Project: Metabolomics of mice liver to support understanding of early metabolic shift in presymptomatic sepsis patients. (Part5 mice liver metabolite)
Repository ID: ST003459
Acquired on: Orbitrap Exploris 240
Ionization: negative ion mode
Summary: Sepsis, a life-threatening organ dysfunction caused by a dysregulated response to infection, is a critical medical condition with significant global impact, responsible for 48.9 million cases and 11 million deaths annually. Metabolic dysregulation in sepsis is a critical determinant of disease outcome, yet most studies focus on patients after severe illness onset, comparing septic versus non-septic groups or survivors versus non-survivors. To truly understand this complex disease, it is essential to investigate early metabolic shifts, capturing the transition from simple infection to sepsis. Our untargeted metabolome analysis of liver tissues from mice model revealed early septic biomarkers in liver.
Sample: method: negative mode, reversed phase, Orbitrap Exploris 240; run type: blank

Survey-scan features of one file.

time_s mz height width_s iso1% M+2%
2 336.821 8.8e4 7 - -
5 197.808 4.0e4 5 - -
5 195.811 2.8e4 6 - -
5 202.929 2.4e4 4 - -
6 289.935 2.8e4 8 - -
7 163.847 9.5e4 8 - -
7 209.834 9.4e4 6 - -
7 224.896 5.8e4 7 - -
7 157.899 8.6e4 8 - -
7 231.871 8.6e4 56 - -
7 234.924 8.0e4 9 - -
7 189.870 7.8e4 6 - -
7 159.897 5.8e4 7 - -
7 209.922 4.2e4 4 - -
7 228.846 2.6e4 6 - -
7 346.827 2.4e4 6 - -
7 165.933 2.4e4 11 - -
7 225.890 2.4e4 14 - -
8 150.983 9.8e4 23 - -
8 131.951 5.9e4 11 - -
8 216.870 2.4e4 5 - -
8 101.952 2.4e4 19 - -
9 219.952 6.0e4 11 - -
9 108.989 5.0e4 16 - -
9 227.879 3.0e4 6 - -
9 276.874 2.8e4 9 - -
9 188.933 9.7e4 9 - -
9 334.864 8.8e4 8 - -
9 207.919 8.0e4 8 - -
9 466.817 7.9e4 12 - -
9 184.957 7.7e4 15 - -
9 308.826 6.6e4 8 - -
9 538.747 5.1e4 8 - -
9 525.808 4.3e4 9 - -
9 420.790 4.2e4 13 - -
9 300.832 3.4e4 6 - -
9 325.833 3.4e4 10 - -
9 599.717 3.2e4 9 - -
9 306.868 3.2e4 11 - -
9 340.836 2.9e4 21 - -
